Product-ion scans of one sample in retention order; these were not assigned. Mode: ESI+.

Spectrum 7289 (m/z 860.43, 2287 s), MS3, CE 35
|mass|Relative|
|-----|-----|
|702.0399|15|
|749.4993|40|
|755.3113|100|
|777.4801|14|
|788.8261|13|
|798.0666|13|
|817.3082|26|
|822.8569|15|
|842.7598|18|
|848.3766|21|

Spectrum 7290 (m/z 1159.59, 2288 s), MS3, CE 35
|mass|Relative|
|-----|-----|
|632.0426|14|
|696.5771|13|
|932.6057|11|
|1011.7808|9|
|1042.8333|10|
|1048.6486|32|
|1054.3660|100|
|1082.2845|13|
|1121.6753|38|
|1141.8405|12|

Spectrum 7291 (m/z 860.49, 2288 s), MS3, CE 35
|mass|Relative|
|-----|-----|
|755.4024|100|
|787.0939|15|
|793.0755|24|
|798.2770|19|
|816.5632|21|
|817.6038|10|
|822.5812|12|
|823.4365|12|
|845.1512|14|
|848.5891|18|

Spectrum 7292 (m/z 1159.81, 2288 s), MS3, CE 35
|mass|Relative|
|-----|-----|
|953.3239|12|
|957.6483|13|
|996.0531|12|
|1042.5515|48|
|1048.4799|42|
|1049.1453|28|
|1054.4034|100|
|1055.0789|21|
|1092.5398|38|
|1144.8254|30|

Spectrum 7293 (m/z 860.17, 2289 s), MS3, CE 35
|mass|Relative|
|-----|-----|
|579.5089|12|
|693.3229|9|
|697.1512|17|
|740.2982|8|
|749.4110|30|
|755.3618|100|
|767.5353|10|
|817.3755|17|
|822.7140|23|
|844.9161|23|

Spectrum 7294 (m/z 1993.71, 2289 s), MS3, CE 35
|mass|Relative|
|-----|-----|
|1907.2371|21|
|1928.7693|29|
|1941.6106|20|
|1948.9180|20|
|1951.1411|42|
|1952.7776|22|
|1965.0911|66|
|1970.5635|100|
|1974.8984|47|
|1991.7571|51|

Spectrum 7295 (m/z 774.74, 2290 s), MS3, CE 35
|mass|Relative|
|-----|-----|
|588.4503|4|
|624.1356|4|
|624.9801|2|
|633.1402|100|
|634.1176|6|
|730.1988|14|

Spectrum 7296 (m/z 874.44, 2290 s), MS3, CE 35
|mass|Relative|
|-----|-----|
|509.5760|5|
|577.6250|4|
|633.2146|100|
|634.3621|7|
|655.0113|4|
|774.8839|7|
|817.0661|32|
|817.8824|16|
|846.0624|4|
|861.0181|5|

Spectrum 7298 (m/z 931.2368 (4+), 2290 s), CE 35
|mass|Relative|
|-----|-----|
|745.5823|13|
|798.2932|14|
|860.3679|100|
|869.9399|34|
|894.8290|51|
|989.1895|13|
|1144.5898|13|
|1159.5712|52|
|1192.7025|49|
|1993.9348|17|

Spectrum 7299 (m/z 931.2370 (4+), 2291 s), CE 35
|mass|Relative|
|-----|-----|
|745.6293|11|
|798.1633|12|
|860.3333|100|
|869.8256|23|
|894.6617|38|
|1144.5923|16|
|1159.4556|51|
|1192.4905|48|
|1929.8427|25|
|1990.0872|14|

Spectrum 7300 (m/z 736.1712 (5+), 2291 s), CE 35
|mass|Relative|
|-----|-----|
|516.9772|44|
|633.1013|24|
|687.3639|22|
|711.0116|69|
|774.5330|83|
|775.1641|49|
|846.0287|31|
|874.3109|100|
|1065.6272|26|
|1066.3345|18|

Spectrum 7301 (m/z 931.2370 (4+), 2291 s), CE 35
|mass|Relative|
|-----|-----|
|860.5015|100|
|870.0413|23|
|890.2108|14|
|894.8449|46|
|1092.8885|11|
|1136.1284|12|
|1144.5459|12|
|1159.8873|38|
|1192.7451|47|
|1998.5624|19|

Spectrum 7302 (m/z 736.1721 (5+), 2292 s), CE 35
|mass|Relative|
|-----|-----|
|516.9168|30|
|633.0968|20|
|687.2908|20|
|710.9449|65|
|774.6613|100|
|817.3147|15|
|846.0672|15|
|874.2409|87|
|1065.7784|32|
|1988.7245|19|

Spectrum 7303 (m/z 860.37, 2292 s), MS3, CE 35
|mass|Relative|
|-----|-----|
|640.5352|17|
|749.2196|18|
|755.4061|100|
|779.7927|17|
|792.9911|14|
|812.9949|15|
|817.0015|22|
|822.5026|15|
|845.2599|23|
|848.4802|15|

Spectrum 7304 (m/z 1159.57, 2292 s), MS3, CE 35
|mass|Relative|
|-----|-----|
|1026.8623|8|
|1042.2532|19|
|1044.7574|13|
|1048.6195|20|
|1054.4438|100|
|1089.4371|7|
|1101.6272|7|
|1137.0962|9|
|1141.9094|15|
|1144.5570|7|

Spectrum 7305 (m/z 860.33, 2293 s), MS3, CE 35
|mass|Relative|
|-----|-----|
|712.5675|13|
|717.5976|21|
|745.8434|12|
|755.2464|100|
|755.8554|12|
|769.4361|10|
|787.3505|20|
|792.8704|18|
|816.3783|15|
|848.6679|15|

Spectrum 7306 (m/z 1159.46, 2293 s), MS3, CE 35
|mass|Relative|
|-----|-----|
|622.4568|11|
|948.2736|10|
|1042.4158|10|
|1044.2126|23|
|1048.4476|14|
|1053.7185|24|
|1054.6389|100|
|1092.4807|10|
|1138.6731|10|
|1142.4272|12|

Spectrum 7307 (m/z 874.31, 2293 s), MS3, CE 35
|mass|Relative|
|-----|-----|
|588.3862|8|
|633.1081|100|
|634.1011|10|
|690.8106|12|
|725.8057|12|
|747.1906|9|
|812.6547|12|
|817.1126|52|
|817.7656|33|
|861.0081|7|

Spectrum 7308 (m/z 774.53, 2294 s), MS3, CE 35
|mass|Relative|
|-----|-----|
|284.1317|3|
|588.4175|5|
|615.0195|4|
|623.9713|9|
|632.9908|100|
|633.6210|29|
|690.5924|2|
|711.9561|2|
|730.0560|15|
|765.5303|3|

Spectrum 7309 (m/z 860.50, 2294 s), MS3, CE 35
|mass|Relative|
|-----|-----|
|316.3188|12|
|746.4682|13|
|749.2253|22|
|755.4714|100|
|758.8884|10|
|787.3094|16|
|793.2286|20|
|798.2416|19|
|822.7592|18|
|848.3952|41|

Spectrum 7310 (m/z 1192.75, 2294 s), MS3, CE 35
|mass|Relative|
|-----|-----|
|623.0708|12|
|829.4823|10|
|984.7075|13|
|1006.0115|10|
|1081.5297|58|
|1087.4437|100|
|1118.8534|13|
|1126.5405|11|
|1136.3751|12|
|1149.1604|15|

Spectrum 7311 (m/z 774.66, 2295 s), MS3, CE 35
|mass|Relative|
|-----|-----|
|389.3706|3|
|588.4953|6|
|611.4256|2|
|615.1329|4|
|624.1108|13|
|632.9095|100|
|633.6208|28|
|666.1473|4|
|730.1840|18|
|756.5810|6|

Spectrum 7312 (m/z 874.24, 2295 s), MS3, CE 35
|mass|Relative|
|-----|-----|
|633.0140|100|
|633.7596|16|
|701.2769|8|
|719.2971|10|
|774.5347|14|
|804.0334|8|
|813.0787|18|
|817.2300|46|
|861.0908|11|
|863.6150|13|

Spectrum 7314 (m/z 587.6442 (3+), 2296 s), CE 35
|mass|Relative|
|-----|-----|
|237.1311|4|
|509.0677|11|
|526.8234|3|
|532.8406|49|
|575.3941|6|
|699.0279|13|
|699.6904|3|
|763.1115|86|
|789.7498|3|
|798.6750|100|

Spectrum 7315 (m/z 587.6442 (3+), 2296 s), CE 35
|mass|Relative|
|-----|-----|
|237.0880|5|
|509.2062|11|
|532.8749|62|
|575.3429|6|
|698.9872|19|
|699.6076|12|
|763.2264|100|
|764.2583|4|
|798.5278|89|
|799.1328|64|

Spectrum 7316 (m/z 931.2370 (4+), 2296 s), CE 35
|mass|Relative|
|-----|-----|
|745.6354|13|
|798.3282|26|
|860.3380|100|
|869.9850|26|
|894.5858|44|
|1144.5325|16|
|1159.4459|67|
|1192.5050|61|
|1941.1730|16|
|1996.2501|22|

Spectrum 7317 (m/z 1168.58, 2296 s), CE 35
|mass|Relative|
|-----|-----|
|798.2418|11|
|860.4845|4|
|945.4496|4|
|982.0167|18|
|1022.5046|11|
|1054.8634|6|
|1095.3275|100|
|1096.1823|6|
|1117.7939|4|
|1135.8512|3|

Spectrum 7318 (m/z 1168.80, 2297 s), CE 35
|mass|Relative|
|-----|-----|
|798.2361|5|
|860.2589|13|
|982.0853|14|
|1018.1898|7|
|1022.8252|13|
|1054.6482|4|
|1055.4658|4|
|1095.5149|100|
|1098.1663|5|
|1135.9430|5|

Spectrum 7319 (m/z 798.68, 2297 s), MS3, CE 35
|mass|Relative|
|-----|-----|
|649.5344|28|
|659.4969|22|
|668.4932|76|
|669.0955|21|
|740.5606|25|
|749.1763|57|
|760.7240|53|
|776.5153|22|
|784.6639|82|
|789.7020|100|

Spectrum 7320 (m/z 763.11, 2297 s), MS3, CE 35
|mass|Relative|
|-----|-----|
|624.0560|28|
|633.1022|100|
|697.7028|20|
|704.7452|25|
|713.7233|21|
|724.9689|32|
|745.4910|24|
|748.9939|36|
|753.9437|50|
|754.6744|69|

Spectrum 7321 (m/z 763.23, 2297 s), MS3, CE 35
|mass|Relative|
|-----|-----|
|409.8831|19|
|614.3798|21|
|623.8955|19|
|632.9659|47|
|633.5704|27|
|663.6640|28|
|725.7945|18|
|740.3405|23|
|749.1962|61|
|754.2722|100|

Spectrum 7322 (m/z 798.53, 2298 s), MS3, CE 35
|mass|Relative|
|-----|-----|
|668.6288|100|
|685.0239|44|
|740.4615|34|
|749.0585|39|
|757.5120|35|
|760.5606|36|
|775.7181|54|
|781.3823|37|
|784.5607|98|
|789.7370|69|

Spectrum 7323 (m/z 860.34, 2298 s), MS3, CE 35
|mass|Relative|
|-----|-----|
|744.4484|9|
|749.5081|9|
|755.3603|100|
|793.0862|20|
|797.8049|20|
|798.8369|10|
|816.6053|20|
|821.1725|9|
|822.6389|12|
|848.6954|14|

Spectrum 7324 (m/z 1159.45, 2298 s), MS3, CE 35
|mass|Relative|
|-----|-----|
|985.1819|14|
|1034.7324|13|
|1036.5315|10|
|1048.6704|11|
|1054.2744|100|
|1055.1183|26|
|1092.0808|10|
|1097.6750|16|
|1135.8884|14|
|1141.8622|11|

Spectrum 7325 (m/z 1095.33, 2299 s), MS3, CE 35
|mass|Relative|
|-----|-----|
|337.4629|6|
|374.4081|11|
|600.0476|19|
|640.3828|23|
|1022.4734|100|

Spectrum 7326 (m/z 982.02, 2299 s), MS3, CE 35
|mass|Relative|
|-----|-----|
|315.5255|13|
|798.2542|100|
|826.8987|59|
|969.0083|15|

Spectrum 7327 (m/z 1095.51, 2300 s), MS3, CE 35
|mass|Relative|
|-----|-----|
|544.4673|54|
|797.8628|12|
|856.8912|13|
|860.0398|89|
|1022.4633|100|
|1058.6204|33|

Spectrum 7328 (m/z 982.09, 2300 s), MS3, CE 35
|mass|Relative|
|-----|-----|
|860.1307|45|
|930.5686|100|

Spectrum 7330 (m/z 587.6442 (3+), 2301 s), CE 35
|mass|Relative|
|-----|-----|
|237.1978|2|
|509.1081|8|
|532.8021|40|
|572.5378|3|
|575.3651|6|
|594.3233|4|
|699.1247|20|
|763.1370|71|
|789.8369|2|
|798.6638|100|

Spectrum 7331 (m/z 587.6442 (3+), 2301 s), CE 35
|mass|Relative|
|-----|-----|
|237.1252|4|
|509.1624|11|
|532.8278|48|
|575.2921|4|
|576.3153|2|
|699.2158|15|
|763.2333|79|
|798.7742|100|

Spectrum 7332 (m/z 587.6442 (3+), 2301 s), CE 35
|mass|Relative|
|-----|-----|
|237.0701|5|
|509.3071|18|
|532.9713|92|
|572.4290|5|
|575.3738|8|
|699.1805|27|
|763.0055|70|
|763.6364|71|
|798.5071|81|
|799.2075|100|

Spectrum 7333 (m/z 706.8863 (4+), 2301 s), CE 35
|mass|Relative|
|-----|-----|
|575.3344|7|
|647.9959|27|
|665.8114|77|
|750.9731|31|
|821.0545|30|
|863.7205|100|
|887.4313|76|
|1941.3466|7|
|1949.8820|8|
|1983.0211|6|

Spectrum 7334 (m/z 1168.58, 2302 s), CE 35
|mass|Relative|
|-----|-----|
|745.4702|7|
|798.0367|5|
|860.2833|6|
|945.4547|4|
|982.0085|9|
|1022.5886|12|
|1054.7100|5|
|1058.6744|8|
|1095.3552|100|
|1100.1266|3|

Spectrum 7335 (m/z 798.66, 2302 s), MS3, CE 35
|mass|Relative|
|-----|-----|
|668.4735|90|
|669.1121|33|
|708.6473|29|
|749.0204|50|
|757.5675|35|
|760.6968|38|
|781.0225|42|
|781.6375|28|
|784.6527|87|
|789.8306|100|

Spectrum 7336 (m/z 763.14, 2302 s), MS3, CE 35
|mass|Relative|
|-----|-----|
|614.0450|27|
|624.0606|57|
|633.0368|63|
|663.4495|28|
|697.7860|23|
|713.5933|46|
|725.0338|16|
|745.6000|45|
|748.9963|32|
|754.2715|100|

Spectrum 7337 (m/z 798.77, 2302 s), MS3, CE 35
|mass|Relative|
|-----|-----|
|649.5525|42|
|659.8090|49|
|668.5834|98|
|685.2736|23|
|699.2441|36|
|741.0741|20|
|749.1862|66|
|780.8254|21|
|784.7289|89|
|789.6298|100|

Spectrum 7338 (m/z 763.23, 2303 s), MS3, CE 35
|mass|Relative|
|-----|-----|
|632.9863|34|
|633.6133|21|
|663.4280|24|
|713.4446|20|
|714.1612|25|
|725.5535|19|
|740.7270|19|
|745.4412|17|
|749.2305|37|
|754.1625|100|

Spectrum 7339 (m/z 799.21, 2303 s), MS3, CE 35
|mass|Relative|
|-----|-----|
|659.4857|26|
|668.6945|51|
|724.2281|19|
|740.4808|25|
|749.0172|24|
|750.1889|17|
|757.4618|21|
|781.0891|25|
|784.8829|76|
|789.6507|100|

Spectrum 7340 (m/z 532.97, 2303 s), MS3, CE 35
|mass|Relative|
|-----|-----|
|299.3242|51|
|478.1821|26|
|484.8627|27|
|493.7983|29|
|499.8101|58|
|508.9886|46|
|517.8348|14|
|521.4359|16|
|523.5036|100|
|524.2320|56|

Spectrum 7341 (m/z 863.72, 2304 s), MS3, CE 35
|mass|Relative|
|-----|-----|
|682.1085|69|
|776.9656|31|
|804.8226|39|
|811.9880|24|
|820.9409|23|
|826.1655|47|
|838.4632|100|
|839.5894|78|
|848.5762|33|
|851.6254|66|

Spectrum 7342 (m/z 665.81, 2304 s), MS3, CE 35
|mass|Relative|
|-----|-----|
|601.7849|62|
|607.9186|100|
|609.0944|21|
|612.1171|23|
|615.9195|32|
|632.5594|25|
|641.1488|30|
|647.9123|98|
|650.0716|35|
|652.5709|24|

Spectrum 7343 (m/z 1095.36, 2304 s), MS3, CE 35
|mass|Relative|
|-----|-----|
|689.6970|10|
|1027.9006|29|
|1054.7599|100|
|1058.5040|38|

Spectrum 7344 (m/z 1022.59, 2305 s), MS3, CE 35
|mass|Relative|
|-----|-----|
|545.8826|40|
|798.0195|100|

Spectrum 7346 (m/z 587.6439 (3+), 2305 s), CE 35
|mass|Relative|
|-----|-----|
|237.1473|4|
|509.1155|12|
|532.7891|53|
|572.6138|4|
|575.3769|7|
|594.1722|5|
|699.1583|24|
|763.1420|100|
|798.4997|99|
|799.1011|36|

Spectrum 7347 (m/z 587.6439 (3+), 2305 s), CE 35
|mass|Relative|
|-----|-----|
|237.1164|5|
|509.1318|9|
|532.8791|44|
|575.3740|4|
|576.2299|2|
|699.2215|18|
|763.1880|72|
|764.0195|4|
|798.7714|100|

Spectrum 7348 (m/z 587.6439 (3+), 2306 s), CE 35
|mass|Relative|
|-----|-----|
|237.0509|4|
|509.2341|11|
|532.9631|52|
|575.3013|5|
|699.2264|18|
|700.2783|3|
|763.2873|71|
|764.1570|11|
|798.7879|100|
|799.6132|14|

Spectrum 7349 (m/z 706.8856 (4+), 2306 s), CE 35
|mass|Relative|
|-----|-----|
|575.3807|7|
|648.0509|26|
|665.7489|80|
|750.9890|47|
|821.0596|30|
|863.7387|100|
|887.4088|79|
|1908.5236|14|
|1988.3251|6|
|1998.7625|11|

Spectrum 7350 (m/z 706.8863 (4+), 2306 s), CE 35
|mass|Relative|
|-----|-----|
|648.1185|30|
|665.8745|81|
|751.0957|42|
|821.0954|32|
|863.8137|100|
|887.5392|86|
|1952.6096|8|
|1964.6158|5|
|1969.6764|5|
|1985.4792|21|

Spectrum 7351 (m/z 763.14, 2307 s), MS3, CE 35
|mass|Relative|
|-----|-----|
|624.0667|32|
|633.0667|56|
|649.2269|25|
|663.6216|18|
|705.0042|22|
|713.6923|26|
|740.4623|35|
|745.6213|23|
|749.3609|32|
|754.1780|100|

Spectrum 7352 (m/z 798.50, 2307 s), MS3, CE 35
|mass|Relative|
|-----|-----|
|649.2717|22|
|659.6624|39|
|668.4732|77|
|740.6129|39|
|748.9443|68|
|760.5552|54|
|780.9733|46|
|784.6567|100|
|789.5279|86|
|790.1331|32|

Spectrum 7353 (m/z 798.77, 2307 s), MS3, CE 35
|mass|Relative|
|-----|-----|
|659.7663|36|
|668.7469|100|
|698.9749|19|
|724.1522|33|
|749.6402|16|
|760.8408|17|
|776.0727|20|
|780.9977|27|
|784.7214|55|
|789.7292|66|

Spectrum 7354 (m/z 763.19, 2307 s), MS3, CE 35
|mass|Relative|
|-----|-----|
|624.2820|25|
|633.0120|19|
|633.6351|23|
|663.5189|22|
|705.1151|17|
|714.3570|17|
|740.8820|18|
|745.4434|16|
|749.6205|25|
|754.3939|100|

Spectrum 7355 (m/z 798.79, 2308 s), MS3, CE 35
|mass|Relative|
|-----|-----|
|668.6180|100|
|733.5216|31|
|741.0961|51|
|749.0439|55|
|776.4605|34|
|781.1968|49|
|784.3779|35|
|785.1516|55|
|789.7573|73|
|790.5266|31|

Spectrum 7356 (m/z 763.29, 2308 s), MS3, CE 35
|mass|Relative|
|-----|-----|
|633.1696|100|
|692.5894|26|
|697.8632|23|
|705.3388|25|
|725.2045|53|
|741.0970|24|
|745.8605|35|
|749.5969|44|
|753.8905|43|
|754.6164|58|

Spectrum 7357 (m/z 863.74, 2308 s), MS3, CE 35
|mass|Relative|
|-----|-----|
|632.7202|31|
|643.4567|28|
|681.3112|33|
|682.3428|54|
|788.9825|38|
|793.4627|32|
|813.8939|34|
|830.8830|71|
|839.6130|100|
|848.4302|43|

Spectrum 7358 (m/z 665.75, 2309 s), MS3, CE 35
|mass|Relative|
|-----|-----|
|406.5494|17|
|484.0583|15|
|578.0665|13|
|607.7087|44|
|609.1039|39|
|620.0911|12|
|640.8950|23|
|647.9117|100|
|649.5056|14|
|652.5680|15|

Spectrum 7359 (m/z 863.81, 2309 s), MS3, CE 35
|mass|Relative|
|-----|-----|
|682.1070|64|
|786.6708|32|
|804.9325|77|
|816.4832|48|
|825.3118|41|
|826.1133|73|
|839.4677|47|
|840.5692|34|
|848.8200|36|
|852.2039|100|

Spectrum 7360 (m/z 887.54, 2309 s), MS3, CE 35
|mass|Relative|
|-----|-----|
|643.6832|71|
|775.7867|59|
|822.2686|66|
|839.5681|78|
|840.7358|45|
|844.5484|50|
|854.5159|60|
|869.6771|100|
|872.2858|72|
|875.9117|70|

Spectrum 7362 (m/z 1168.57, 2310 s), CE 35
|mass|Relative|
|-----|-----|
|809.5266|3|
|860.3344|5|
|945.4650|5|
|982.0594|7|
|1022.7097|7|
|1058.5984|3|
|1095.3893|100|
|1096.3518|6|
|1131.8030|3|
|1135.5996|4|

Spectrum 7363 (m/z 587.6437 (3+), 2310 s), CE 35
|mass|Relative|
|-----|-----|
|509.2067|12|
|532.9462|55|
|572.6542|5|
|575.5497|7|
|698.9752|10|
|699.6263|10|
|763.2533|77|
|764.0941|12|
|798.7946|100|
|799.6953|16|

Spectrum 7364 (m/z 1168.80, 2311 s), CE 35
|mass|Relative|
|-----|-----|
|745.5303|4|
|769.2173|3|
|798.0710|7|
|860.2870|11|
|945.4740|5|
|982.3378|13|
|985.9115|4|
|1022.7853|16|
|1095.4792|100|
|1097.3000|4|

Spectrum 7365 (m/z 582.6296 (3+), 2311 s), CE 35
|mass|Relative|
|-----|-----|
|263.2009|7|
|385.7218|3|
|527.7966|10|
|678.1638|9|
|742.6969|100|
|976.5246|2|

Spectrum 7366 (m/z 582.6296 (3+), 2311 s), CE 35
|mass|Relative|
|-----|-----|
|263.2036|8|
|385.9019|4|
|489.1426|3|
|527.9286|10|
|677.9559|6|
|678.6148|6|
|742.7339|100|
|743.5421|15|
|770.4061|2|

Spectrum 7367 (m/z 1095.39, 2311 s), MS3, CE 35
|mass|Relative|
|-----|-----|
|595.1208|26|
|617.4086|24|
|850.4037|10|
|932.6403|41|
|945.3290|35|
|981.9209|100|

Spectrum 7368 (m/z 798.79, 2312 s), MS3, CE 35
|mass|Relative|
|-----|-----|
|659.4448|34|
|668.4770|78|
|684.6606|24|
|733.6779|29|
|749.1719|59|
|757.5397|33|
|760.5930|54|
|781.2391|69|
|784.8761|56|
|789.7389|100|

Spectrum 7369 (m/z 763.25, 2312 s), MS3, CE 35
|mass|Relative|
|-----|-----|
|583.9941|24|
|624.1758|30|
|633.0740|40|
|649.3577|41|
|704.8500|23|
|705.5081|24|
|713.7361|30|
|748.8601|25|
|754.2404|100|
|755.0117|22|

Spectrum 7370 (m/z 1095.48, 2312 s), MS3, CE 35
|mass|Relative|
|-----|-----|
|960.9417|85|
|962.1758|18|
|1055.7993|100|

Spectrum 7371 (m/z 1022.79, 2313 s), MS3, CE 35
|mass|Relative|
|-----|-----|
|409.4925|27|
|558.3539|6|
|890.1252|100|

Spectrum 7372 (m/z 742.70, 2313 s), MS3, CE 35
|mass|Relative|
|-----|-----|
|620.2747|32|
|635.3971|19|
|677.8721|27|
|678.6152|18|
|704.5886|15|
|714.4630|67|
|724.7885|32|
|728.5287|28|
|733.4839|100|
|734.1143|47|

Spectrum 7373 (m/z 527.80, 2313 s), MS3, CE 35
|mass|Relative|
|-----|-----|
|227.2752|21|
|347.8439|20|
|372.3024|17|
|385.8159|100|
|419.4107|25|
|443.0213|52|
|452.2700|44|
|484.3220|29|
|488.7024|19|
|518.4163|61|

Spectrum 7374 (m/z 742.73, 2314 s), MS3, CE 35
|mass|Relative|
|-----|-----|
|526.3531|13|
|612.5950|21|
|620.4337|16|
|635.3932|18|
|678.2922|21|
|714.4662|57|
|715.5176|16|
|725.2023|14|
|728.6164|28|
|733.7176|100|

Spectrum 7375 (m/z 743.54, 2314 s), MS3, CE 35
|mass|Relative|
|-----|-----|
|613.4869|14|
|620.7980|28|
|669.6052|15|
|678.7905|22|
|694.5114|17|
|714.5716|19|
|715.6136|26|
|729.1189|27|
|734.0218|100|
|734.6874|13|

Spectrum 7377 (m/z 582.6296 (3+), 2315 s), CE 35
|mass|Relative|
|-----|-----|
|263.1205|8|
|385.9502|4|
|527.9783|9|
|678.2469|10|
|742.7374|100|
|743.5767|14|

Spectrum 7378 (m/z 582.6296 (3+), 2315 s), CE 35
|mass|Relative|
|-----|-----|
|263.1445|8|
|385.7298|3|
|527.7530|8|
|678.1777|12|
|742.6813|100|
|976.6830|2|

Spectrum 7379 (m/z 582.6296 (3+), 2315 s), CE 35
|mass|Relative|
|-----|-----|
|263.1027|10|
|386.0134|3|
|489.0963|2|
|527.8121|8|
|678.2156|10|
|742.7281|100|
|743.6315|23|

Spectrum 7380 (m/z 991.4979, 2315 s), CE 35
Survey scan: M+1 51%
|mass|Relative|
|-----|-----|
|613.3759|29|
|694.3206|38|
|712.3468|100|
|730.4002|74|
|791.4260|20|
|823.3733|39|
|841.4233|91|
|859.4694|69|
|973.4507|30|
|974.4551|19|

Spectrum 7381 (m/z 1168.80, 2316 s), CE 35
|mass|Relative|
|-----|-----|
|798.3429|12|
|860.3392|7|
|945.5216|9|
|982.2562|9|
|985.6699|7|
|1022.6482|13|
|1054.6655|8|
|1058.5220|7|
|1095.5101|100|
|1096.2683|7|

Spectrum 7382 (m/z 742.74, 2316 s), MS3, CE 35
|mass|Relative|
|-----|-----|
|620.6426|54|
|635.7665|29|
|674.1516|38|
|678.3670|26|
|694.2480|31|
|714.4886|67|
|715.5031|35|
|728.8297|78|
|733.4402|75|
|734.0539|100|

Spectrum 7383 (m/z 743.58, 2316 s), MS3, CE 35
|mass|Relative|
|-----|-----|
|620.9532|35|
|635.8796|30|
|644.9572|15|
|678.5181|19|
|705.0732|20|
|714.5428|23|
|715.6116|16|
|724.9079|14|
|729.2604|26|
|734.1285|100|

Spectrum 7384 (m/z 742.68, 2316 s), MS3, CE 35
|mass|Relative|
|-----|-----|
|585.4324|26|
|620.5740|38|
|635.4151|29|
|660.9571|25|
|678.2859|40|
|694.2628|24|
|714.4456|86|
|728.7769|61|
|733.4748|100|
|734.1260|42|

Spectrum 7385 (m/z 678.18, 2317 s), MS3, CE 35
|mass|Relative|
|-----|-----|
|547.7719|24|
|555.9536|58|
|580.5839|23|
|585.5574|42|
|602.4467|23|
|629.7198|23|
|634.7533|21|
|664.0834|33|
|668.9155|100|
|669.7435|33|

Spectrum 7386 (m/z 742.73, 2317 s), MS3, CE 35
|mass|Relative|
|-----|-----|
|526.3188|12|
|620.1704|31|
|621.1358|14|
|644.5381|15|
|678.4198|26|
|714.4935|46|
|715.5148|15|
|725.1802|13|
|728.6626|41|
|733.7138|100|

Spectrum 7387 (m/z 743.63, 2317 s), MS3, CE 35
|mass|Relative|
|-----|-----|
|620.8224|26|
|635.8843|13|
|678.4137|15|
|679.2263|9|
|705.1387|11|
|714.4642|24|
|715.2847|14|
|725.0024|14|
|729.0883|12|
|734.0423|100|

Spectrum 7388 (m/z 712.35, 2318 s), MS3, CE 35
|mass|Relative|
|-----|-----|
|284.0494|5|
|397.2228|5|
|498.1245|6|
|577.1116|5|
|595.2966|38|
|613.2640|46|
|666.4921|8|
|676.4603|11|
|684.3603|5|
|694.4033|100|

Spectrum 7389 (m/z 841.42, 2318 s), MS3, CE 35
|mass|Relative|
|-----|-----|
|512.1920|6|
|595.2133|8|
|613.1400|7|
|706.5967|5|
|710.0240|12|
|712.2711|14|
|740.5798|5|
|805.5148|22|
|813.4461|10|
|823.4218|100|

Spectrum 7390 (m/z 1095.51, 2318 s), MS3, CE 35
|mass|Relative|
|-----|-----|
|515.6030|9|
|565.5729|5|
|575.9321|5|
|860.3334|30|
|945.4562|32|
|1022.5845|100|
|1023.1986|5|

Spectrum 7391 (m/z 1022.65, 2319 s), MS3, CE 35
|mass|Relative|
|-----|-----|
|641.2267|6|
|720.6935|7|
|860.2346|100|
|1010.8241|27|

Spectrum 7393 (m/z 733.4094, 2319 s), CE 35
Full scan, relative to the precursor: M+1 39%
|mass|Relative|
|-----|-----|
|351.0679|29|
|369.2562|28|
|464.1667|43|
|482.2982|100|
|500.2425|59|
|547.3865|40|
|551.2375|44|
|569.2532|80|
|587.3237|82|
|715.4338|67|

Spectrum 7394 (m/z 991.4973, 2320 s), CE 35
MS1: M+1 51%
|mass|Relative|
|-----|-----|
|577.2318|17|
|613.3495|29|
|694.2518|32|
|712.3624|100|
|730.3677|68|
|791.4895|22|
|823.3394|36|
|841.4003|91|
|859.4467|64|
|973.4575|31|

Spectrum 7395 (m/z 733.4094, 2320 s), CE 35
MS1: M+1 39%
|mass|Relative|
|-----|-----|
|351.0867|29|
|369.0455|38|
|464.2025|37|
|482.1910|100|
|500.2504|60|
|547.3240|41|
|551.2525|40|
|569.2468|82|
|587.2844|90|
|715.4139|56|

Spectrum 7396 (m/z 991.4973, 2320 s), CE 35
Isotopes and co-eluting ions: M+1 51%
|mass|Relative|
|-----|-----|
|694.3121|30|
|712.3273|100|
|713.3976|27|
|730.3550|69|
|823.3577|29|
|841.3982|80|
|842.4862|28|
|859.3923|57|
|973.4867|33|
|974.4683|26|

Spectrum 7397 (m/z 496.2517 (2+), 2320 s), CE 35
|mass|Relative|
|-----|-----|
|361.1255|16|
|415.2227|10|
|476.1514|85|
|487.3192|27|
|516.3005|100|
|577.3376|26|
|631.4019|40|
|730.4173|31|
|841.5588|22|
|859.3702|64|

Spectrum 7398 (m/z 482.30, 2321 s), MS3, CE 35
|mass|Relative|
|-----|-----|
|282.3119|5|
|300.2283|11|
|306.2073|2|
|351.1321|36|
|369.1121|100|
|436.2191|5|
|437.1791|2|
|454.1217|14|
|464.1278|47|

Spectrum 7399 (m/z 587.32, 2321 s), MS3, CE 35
|mass|Relative|
|-----|-----|
|387.0025|3|
|438.1933|8|
|455.9482|12|
|474.2767|3|
|482.4086|2|
|533.2346|5|
|541.3880|3|
|551.3724|39|
|559.2684|3|
|569.3763|100|

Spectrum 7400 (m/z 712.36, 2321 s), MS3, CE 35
|mass|Relative|
|-----|-----|
|498.2805|5|
|577.2198|5|
|581.2509|5|
|595.1365|24|
|613.2324|24|
|666.7020|9|
|668.2162|4|
|676.3434|13|
|684.2278|16|
|694.3571|100|

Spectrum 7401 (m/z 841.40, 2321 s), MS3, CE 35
|mass|Relative|
|-----|-----|
|625.2529|6|
|641.3102|8|
|710.5253|7|
|712.2735|7|
|724.5182|6|
|797.2696|5|
|805.3619|13|
|806.3788|12|
|813.5309|13|
|823.4144|100|

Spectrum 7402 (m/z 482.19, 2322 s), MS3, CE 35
|mass|Relative|
|-----|-----|
|300.3313|3|
|351.1849|29|
|369.0414|100|
|454.3078|13|
|464.1379|32|

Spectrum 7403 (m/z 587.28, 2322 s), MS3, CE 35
|mass|Relative|
|-----|-----|
|387.1458|5|
|438.2480|4|
|456.1876|11|
|474.2896|3|
|482.3007|3|
|533.3632|5|
|534.1828|3|
|551.3810|57|
|568.7255|9|
|569.3369|100|

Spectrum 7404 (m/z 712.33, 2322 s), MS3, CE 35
|mass|Relative|
|-----|-----|
|397.2368|4|
|512.2822|4|
|577.2044|8|
|595.2371|19|
|613.3198|30|
|666.2458|5|
|676.3317|15|
|677.4233|6|
|684.4484|8|
|694.3990|100|

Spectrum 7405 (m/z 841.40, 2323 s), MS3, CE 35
|mass|Relative|
|-----|-----|
|595.4053|7|
|613.2897|10|
|641.4850|7|
|694.3349|8|
|710.3367|8|
|728.5628|7|
|805.3619|14|
|806.3555|9|
|813.5604|13|
|823.4151|100|

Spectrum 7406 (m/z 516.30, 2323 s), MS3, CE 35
|mass|Relative|
|-----|-----|
|316.2706|2|
|367.0319|3|
|453.2266|3|
|470.1166|5|
|480.2433|31|
|488.3364|6|
|498.2922|100|

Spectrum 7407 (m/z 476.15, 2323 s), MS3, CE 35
|mass|Relative|
|-----|-----|
|187.1355|9|
|209.0845|5|
|215.0227|29|
|226.1384|9|
|227.0939|20|
|244.1560|49|
|261.9783|60|
|326.2588|9|
|344.1439|100|
|458.2477|22|

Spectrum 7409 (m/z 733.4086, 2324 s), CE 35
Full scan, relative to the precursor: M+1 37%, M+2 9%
|mass|Relative|
|-----|-----|
|351.1411|23|
|369.2089|31|
|464.1427|43|
|482.2308|100|
|500.2067|51|
|547.3768|35|
|551.2916|39|
|569.2719|82|
|587.3538|84|
|715.4308|66|

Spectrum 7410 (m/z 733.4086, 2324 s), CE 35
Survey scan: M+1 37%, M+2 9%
|mass|Relative|
|-----|-----|
|351.2623|22|
|369.1624|30|
|464.1908|40|
|482.1843|100|
|500.2274|63|
|547.3212|30|
|551.2256|31|
|569.2632|76|
|587.3349|82|
|715.4219|64|

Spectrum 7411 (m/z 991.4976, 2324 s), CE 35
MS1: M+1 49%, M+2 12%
|mass|Relative|
|-----|-----|
|613.3544|36|
|631.3249|15|
|694.3065|42|
|712.4500|100|
|730.3643|71|
|791.4160|23|
|823.4343|33|
|841.3406|95|
|859.4458|58|
|973.4648|30|

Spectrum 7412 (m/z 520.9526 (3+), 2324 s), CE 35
|mass|Relative|
|-----|-----|
|464.4317|100|
|465.3428|2|
|696.1094|50|

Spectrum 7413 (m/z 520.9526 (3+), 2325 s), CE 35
|mass|Relative|
|-----|-----|
|464.4920|100|
|465.2507|4|
|472.8701|2|
|574.0578|3|
|696.1564|55|

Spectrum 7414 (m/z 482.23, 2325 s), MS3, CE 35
|mass|Relative|
|-----|-----|
|282.3128|3|
|300.3253|5|
|306.2673|3|
|341.2480|3|
|351.0636|38|
|369.1424|100|
|437.3336|2|
|454.2685|9|
|464.1905|62|
|464.9474|3|

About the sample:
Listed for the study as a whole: food metagenome, blank sample
Instrument: LTQ-FT (Thermo Fisher Scientific)
Sample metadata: food: Yogurt; organism: food metagenome
Dataset: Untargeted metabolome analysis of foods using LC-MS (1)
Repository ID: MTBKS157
